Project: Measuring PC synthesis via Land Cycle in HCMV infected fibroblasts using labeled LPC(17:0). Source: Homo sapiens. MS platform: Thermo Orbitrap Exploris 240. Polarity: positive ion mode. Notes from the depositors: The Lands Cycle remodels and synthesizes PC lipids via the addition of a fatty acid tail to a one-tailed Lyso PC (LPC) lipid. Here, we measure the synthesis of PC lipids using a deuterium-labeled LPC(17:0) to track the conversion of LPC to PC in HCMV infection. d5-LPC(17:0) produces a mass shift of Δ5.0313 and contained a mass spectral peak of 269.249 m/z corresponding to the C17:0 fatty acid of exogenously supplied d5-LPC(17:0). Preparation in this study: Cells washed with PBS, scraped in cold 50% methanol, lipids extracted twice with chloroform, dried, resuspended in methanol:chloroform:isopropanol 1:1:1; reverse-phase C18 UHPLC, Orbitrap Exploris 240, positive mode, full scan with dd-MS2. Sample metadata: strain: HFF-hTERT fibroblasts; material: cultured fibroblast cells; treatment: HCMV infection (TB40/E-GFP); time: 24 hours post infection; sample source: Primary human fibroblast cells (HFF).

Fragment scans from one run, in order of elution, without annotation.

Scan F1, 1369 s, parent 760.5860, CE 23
MAJOR [>33%] at m/z 184.073; 299.062.
MODERATE [8-33%] at m/z 239.095; 281.052; 300.063; 301.061; 355.070; 356.071; 357.067; 359.029; 416.039; 417.035; 429.090; 430.091; 431.089; 503.109; 505.107; 760.585.

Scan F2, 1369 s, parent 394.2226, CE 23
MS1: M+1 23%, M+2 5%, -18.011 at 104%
MAJOR [>33%] at m/z 82.056; 219.076; 248.742; 385.788.

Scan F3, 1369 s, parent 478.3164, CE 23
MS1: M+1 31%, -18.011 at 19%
MAJOR [>33%] at m/z 60.122; 72.670; 74.304; 91.445; 102.619; 102.885; 136.697; 148.716; 209.558; 380.299; 381.433.

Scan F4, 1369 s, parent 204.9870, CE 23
MAJOR [>33%] at m/z 202.089; 204.988.
MODERATE [8-33%] at m/z 109.098.

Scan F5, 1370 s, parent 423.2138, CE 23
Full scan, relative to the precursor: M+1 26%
MAJOR [>33%] at m/z 423.214.
MINOR [<8%] at m/z 86.886; 87.974; 157.813; 167.134; 286.804.

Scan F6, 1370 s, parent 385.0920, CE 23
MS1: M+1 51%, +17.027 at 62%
MAJOR [>33%] at m/z 385.091.
MODERATE [8-33%] at m/z 52.329.
MINOR [<8%] at m/z 57.214; 60.763; 61.616; 63.106; 66.472; 66.703; 75.346; 217.391.

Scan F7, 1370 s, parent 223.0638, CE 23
MAJOR [>33%] at m/z 223.064.
MODERATE [8-33%] at m/z 97.073; 134.942; 137.860; 206.811.

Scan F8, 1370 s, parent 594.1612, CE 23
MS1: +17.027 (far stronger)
MAJOR [>33%] at m/z 220.265; 334.980; 434.447; 445.242; 500.235.

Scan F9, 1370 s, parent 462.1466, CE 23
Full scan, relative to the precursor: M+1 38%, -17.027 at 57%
MAJOR [>33%] at m/z 131.965; 234.961; 378.448; 407.331.

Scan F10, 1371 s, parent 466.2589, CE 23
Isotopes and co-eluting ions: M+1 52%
MAJOR [>33%] at m/z 83.975; 91.989; 203.792; 362.856.

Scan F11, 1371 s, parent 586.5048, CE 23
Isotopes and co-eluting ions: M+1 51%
MAJOR [>33%] at m/z 77.987; 89.060; 167.071; 302.723; 549.992; 556.407.

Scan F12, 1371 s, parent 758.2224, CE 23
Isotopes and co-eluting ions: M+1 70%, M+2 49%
MAJOR [>33%] at m/z 281.051; 299.062; 355.069; 359.029; 415.036; 429.088; 503.108.
MODERATE [8-33%] at m/z 149.045; 167.056; 184.074; 221.085; 225.043; 239.094; 295.104; 341.018.
MINOR [<8%] at m/z 81.879; 202.089; 369.121.

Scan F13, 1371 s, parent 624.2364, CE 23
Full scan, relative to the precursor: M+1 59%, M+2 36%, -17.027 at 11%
MAJOR [>33%] at m/z 107.124; 206.817; 246.824; 259.238; 538.141.

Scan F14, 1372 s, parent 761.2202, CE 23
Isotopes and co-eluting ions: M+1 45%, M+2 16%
MAJOR [>33%] at m/z 184.073.
MINOR [<8%] at m/z 105.035; 185.077; 188.131; 208.116; 281.051; 299.061; 300.063; 301.060; 351.194; 362.027; 398.653; 417.039; 431.088; 432.092; 455.120; 504.110; 506.107.

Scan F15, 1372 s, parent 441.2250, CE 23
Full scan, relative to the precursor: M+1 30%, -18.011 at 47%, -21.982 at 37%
MAJOR [>33%] at m/z 441.224.
MINOR [<8%] at m/z 92.096; 200.964; 297.724; 300.293; 404.859.

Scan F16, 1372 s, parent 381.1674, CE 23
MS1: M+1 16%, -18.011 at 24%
MAJOR [>33%] at m/z 381.167.
MINOR [<8%] at m/z 112.000; 172.009; 205.038; 254.990; 302.091.

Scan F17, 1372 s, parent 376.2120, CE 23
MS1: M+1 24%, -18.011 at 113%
MAJOR [>33%] at m/z 70.084; 88.978; 101.112; 171.108; 235.782; 240.092; 243.862; 250.801; 328.326; 376.212.

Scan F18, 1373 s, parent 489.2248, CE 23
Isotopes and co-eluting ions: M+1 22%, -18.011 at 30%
MAJOR [>33%] at m/z 489.225.
MODERATE [8-33%] at m/z 418.996.
MINOR [<8%] at m/z 65.068; 114.877; 233.219; 269.121; 373.381; 384.320; 462.489.

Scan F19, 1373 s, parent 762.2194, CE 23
MAJOR [>33%] at m/z 184.073; 301.060; 577.518.
MODERATE [8-33%] at m/z 182.159; 184.155; 203.071; 239.095; 334.722; 629.965; 702.823.

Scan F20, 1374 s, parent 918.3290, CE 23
MAJOR [>33%] at m/z 164.921; 202.089; 232.092; 325.114; 678.668; 911.227.

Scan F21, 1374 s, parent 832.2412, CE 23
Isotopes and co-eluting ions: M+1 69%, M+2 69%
MAJOR [>33%] at m/z 299.062; 355.070.
MODERATE [8-33%] at m/z 164.921; 202.066; 202.089; 221.085; 239.095; 281.051; 359.029; 415.038; 429.091; 503.109; 814.549.
MINOR [<8%] at m/z 242.764; 421.002; 502.320; 579.706; 731.066.

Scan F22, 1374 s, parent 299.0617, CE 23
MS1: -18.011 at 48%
MAJOR [>33%] at m/z 103.875; 128.018; 299.062.

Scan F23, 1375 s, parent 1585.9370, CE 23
MAJOR [>33%] at m/z 164.706; 236.159; 325.481; 333.685; 390.216; 437.382; 977.191.

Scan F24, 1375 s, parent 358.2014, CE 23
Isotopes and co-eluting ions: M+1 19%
MAJOR [>33%] at m/z 57.488; 62.642; 65.480; 66.357; 80.228; 80.579; 82.014; 85.650; 96.842; 101.391; 103.283; 114.411; 127.355; 202.470; 274.586.

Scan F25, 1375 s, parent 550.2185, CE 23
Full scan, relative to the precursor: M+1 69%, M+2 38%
MAJOR [>33%] at m/z 133.134; 142.866; 258.732; 342.047; 524.441.

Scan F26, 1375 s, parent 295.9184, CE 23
MAJOR [>33%] at m/z 67.398; 68.274; 83.455; 86.750; 129.596; 130.639; 137.677; 151.260; 259.854; 269.148.

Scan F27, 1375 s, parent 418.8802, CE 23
MAJOR [>33%] at m/z 82.052; 105.873; 162.138; 182.026; 182.213; 259.986.

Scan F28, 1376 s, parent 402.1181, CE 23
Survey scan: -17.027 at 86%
MAJOR [>33%] at m/z 65.052; 202.312.

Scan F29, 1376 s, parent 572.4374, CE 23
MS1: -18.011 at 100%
MAJOR [>33%] at m/z 229.986; 230.037; 271.128; 368.786; 442.511; 471.355; 476.277; 529.451.

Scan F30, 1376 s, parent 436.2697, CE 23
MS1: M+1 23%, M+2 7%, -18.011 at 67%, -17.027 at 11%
MAJOR [>33%] at m/z 55.011; 69.933; 213.923; 376.212.

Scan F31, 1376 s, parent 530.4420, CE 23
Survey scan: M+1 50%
MAJOR [>33%] at m/z 79.901; 80.021; 88.007; 180.837; 241.000; 290.264.

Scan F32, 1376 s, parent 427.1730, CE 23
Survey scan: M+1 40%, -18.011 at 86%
MAJOR [>33%] at m/z 427.174.
MODERATE [8-33%] at m/z 125.047; 125.910; 148.971; 170.109; 200.985.

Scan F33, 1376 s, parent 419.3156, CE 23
MAJOR [>33%] at m/z 61.009; 84.918; 222.202; 349.114.

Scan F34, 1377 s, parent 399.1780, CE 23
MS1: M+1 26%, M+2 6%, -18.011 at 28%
MAJOR [>33%] at m/z 399.178.
MINOR [<8%] at m/z 66.923; 81.868; 94.910; 107.004; 309.978; 355.839.

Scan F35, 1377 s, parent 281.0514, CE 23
MAJOR [>33%] at m/z 50.391; 52.685; 56.090; 59.578; 63.458; 89.701; 157.045; 197.528; 264.138; 281.051.
MODERATE [8-33%] at m/z 77.799.

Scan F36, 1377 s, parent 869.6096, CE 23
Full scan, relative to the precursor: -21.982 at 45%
MAJOR [>33%] at m/z 202.089; 708.540; 869.606.
MODERATE [8-33%] at m/z 177.094; 748.581.

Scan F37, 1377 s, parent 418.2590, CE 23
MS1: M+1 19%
MAJOR [>33%] at m/z 79.095; 144.105; 177.819; 225.785; 305.307; 358.110.

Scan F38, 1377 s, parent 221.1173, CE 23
MAJOR [>33%] at m/z 221.117.
MODERATE [8-33%] at m/z 89.053; 90.977; 147.881.
MINOR [<8%] at m/z 165.198.

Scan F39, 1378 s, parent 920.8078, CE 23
MAJOR [>33%] at m/z 180.968; 230.790; 262.193; 325.114; 470.963; 564.834; 855.486.

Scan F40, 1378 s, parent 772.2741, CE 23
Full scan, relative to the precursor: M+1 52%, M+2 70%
MAJOR [>33%] at m/z 81.089; 100.077; 102.979; 184.074; 432.793; 513.550; 723.892.

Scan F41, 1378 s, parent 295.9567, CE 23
MAJOR [>33%] at m/z 52.070; 58.924; 68.921; 139.863; 211.026; 218.764; 290.205.

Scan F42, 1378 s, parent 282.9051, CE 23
MAJOR [>33%] at m/z 242.283.

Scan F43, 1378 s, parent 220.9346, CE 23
MAJOR [>33%] at m/z 90.977.
MODERATE [8-33%] at m/z 54.046; 72.055; 150.032; 211.982.

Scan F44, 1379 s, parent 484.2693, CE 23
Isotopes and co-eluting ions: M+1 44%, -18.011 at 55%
MAJOR [>33%] at m/z 61.011; 108.957; 165.800; 301.011; 401.675; 408.143.

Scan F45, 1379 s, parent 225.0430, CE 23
MAJOR [>33%] at m/z 225.043.
MODERATE [8-33%] at m/z 79.003; 87.875; 123.985.

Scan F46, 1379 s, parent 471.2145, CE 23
MAJOR [>33%] at m/z 471.215.
MODERATE [8-33%] at m/z 97.880; 99.963; 139.017; 395.474; 436.954.

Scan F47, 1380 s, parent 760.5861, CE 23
MAJOR [>33%] at m/z 184.073; 299.062; 301.060; 355.072; 361.027; 431.087; 505.105.
MODERATE [8-33%] at m/z 149.045; 167.056; 281.052; 282.051; 300.063; 357.069; 359.028; 415.036; 417.037; 429.089; 430.090.

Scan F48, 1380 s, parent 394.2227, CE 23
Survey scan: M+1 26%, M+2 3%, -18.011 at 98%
MAJOR [>33%] at m/z 141.006; 223.151; 299.321.

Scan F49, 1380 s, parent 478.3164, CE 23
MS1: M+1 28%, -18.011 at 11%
MAJOR [>33%] at m/z 53.189; 58.564; 62.444; 82.963; 122.578; 161.432; 181.301; 210.341; 220.401; 247.099; 455.121.

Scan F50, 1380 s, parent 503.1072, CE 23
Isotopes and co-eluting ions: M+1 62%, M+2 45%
MAJOR [>33%] at m/z 299.062; 415.037.
MODERATE [8-33%] at m/z 72.975; 131.952; 142.128; 160.178; 211.089; 259.167; 266.017; 281.051; 336.021; 359.029.

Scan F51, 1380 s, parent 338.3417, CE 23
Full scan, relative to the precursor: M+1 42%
MAJOR [>33%] at m/z 338.342.
MODERATE [8-33%] at m/z 113.069; 147.183; 164.041; 204.839; 257.772.

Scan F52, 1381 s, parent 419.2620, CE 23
MAJOR [>33%] at m/z 51.967; 135.158; 146.961; 311.192; 350.893.

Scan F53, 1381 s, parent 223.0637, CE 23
MAJOR [>33%] at m/z 223.064.
MODERATE [8-33%] at m/z 136.143.

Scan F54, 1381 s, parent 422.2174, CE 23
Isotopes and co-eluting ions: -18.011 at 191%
MAJOR [>33%] at m/z 72.933; 86.872; 103.875; 140.836; 152.803; 265.054; 293.104.

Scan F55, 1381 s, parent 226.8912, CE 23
MAJOR [>33%] at m/z 139.941; 140.989; 148.906; 202.066; 226.890.

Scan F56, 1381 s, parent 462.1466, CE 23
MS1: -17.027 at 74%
MAJOR [>33%] at m/z 62.622; 86.684; 97.754; 105.803; 117.694; 134.312; 153.987; 189.014; 199.538; 271.397; 278.627; 322.687.

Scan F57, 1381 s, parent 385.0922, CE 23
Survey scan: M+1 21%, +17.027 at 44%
MAJOR [>33%] at m/z 385.092.
MODERATE [8-33%] at m/z 78.878; 120.908; 136.098; 254.822.

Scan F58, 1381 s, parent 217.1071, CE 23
MAJOR [>33%] at m/z 202.089; 217.109.
MODERATE [8-33%] at m/z 65.922; 155.070; 170.149; 198.949.

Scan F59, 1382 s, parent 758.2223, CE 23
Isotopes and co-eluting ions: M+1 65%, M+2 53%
MAJOR [>33%] at m/z 281.050; 299.062; 355.070; 359.028; 415.037; 429.089; 503.107.
MODERATE [8-33%] at m/z 167.056; 184.073; 221.085; 225.044; 239.095; 295.104; 341.019; 758.221.
MINOR [<8%] at m/z 149.045; 344.956; 369.122.

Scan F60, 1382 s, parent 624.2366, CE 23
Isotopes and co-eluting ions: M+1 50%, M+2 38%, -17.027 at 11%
MAJOR [>33%] at m/z 79.037; 147.115; 231.172; 239.095; 273.744; 369.122; 391.042; 555.455; 603.874.

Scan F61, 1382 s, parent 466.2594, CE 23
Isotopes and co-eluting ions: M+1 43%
MAJOR [>33%] at m/z 64.918; 107.999; 138.109; 206.228; 403.241.

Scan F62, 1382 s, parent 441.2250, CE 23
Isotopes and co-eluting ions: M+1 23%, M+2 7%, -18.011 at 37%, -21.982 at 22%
MAJOR [>33%] at m/z 441.224.
MINOR [<8%] at m/z 56.259; 67.535; 126.307; 139.441; 159.731.

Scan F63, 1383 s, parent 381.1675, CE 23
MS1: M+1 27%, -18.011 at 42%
MAJOR [>33%] at m/z 381.167.
MINOR [<8%] at m/z 168.056; 191.102; 239.729; 367.438.

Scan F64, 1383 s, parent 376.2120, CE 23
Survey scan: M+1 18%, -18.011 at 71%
MAJOR [>33%] at m/z 51.290; 63.923; 80.557; 83.776; 88.978; 104.341; 120.378; 164.249; 274.013.

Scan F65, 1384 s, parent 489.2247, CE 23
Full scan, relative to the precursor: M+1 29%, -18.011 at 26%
MAJOR [>33%] at m/z 489.224.
MINOR [<8%] at m/z 61.985; 62.984; 107.020; 148.852; 244.956; 277.766; 460.003.

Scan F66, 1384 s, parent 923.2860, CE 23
MAJOR [>33%] at m/z 923.286.
MODERATE [8-33%] at m/z 193.162; 315.736; 337.198; 346.688.

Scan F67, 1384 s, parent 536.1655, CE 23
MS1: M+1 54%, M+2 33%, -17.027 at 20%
MAJOR [>33%] at m/z 281.052; 299.062; 415.036; 503.110.
MODERATE [8-33%] at m/z 97.920; 379.042.

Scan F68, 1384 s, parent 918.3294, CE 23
MAJOR [>33%] at m/z 325.113; 506.441; 718.981; 747.360.

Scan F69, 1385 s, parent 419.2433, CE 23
MAJOR [>33%] at m/z 87.884; 146.900; 309.812; 391.246.

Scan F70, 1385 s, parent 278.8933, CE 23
MAJOR [>33%] at m/z 71.976; 78.037; 117.121.

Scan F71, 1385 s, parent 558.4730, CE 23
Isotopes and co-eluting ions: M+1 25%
MAJOR [>33%] at m/z 89.067; 461.373; 501.992; 554.341.

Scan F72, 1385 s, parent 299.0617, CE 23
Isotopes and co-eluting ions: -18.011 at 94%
MAJOR [>33%] at m/z 61.199; 61.498; 65.754; 78.733; 91.223; 93.189; 98.166; 161.299; 172.286; 187.878; 261.649; 294.557.

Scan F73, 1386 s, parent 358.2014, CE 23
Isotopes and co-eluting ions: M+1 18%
MAJOR [>33%] at m/z 66.078; 202.066; 289.883.

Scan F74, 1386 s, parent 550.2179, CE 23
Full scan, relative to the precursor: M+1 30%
MAJOR [>33%] at m/z 63.889; 64.977; 83.068; 209.967; 271.785; 459.210.
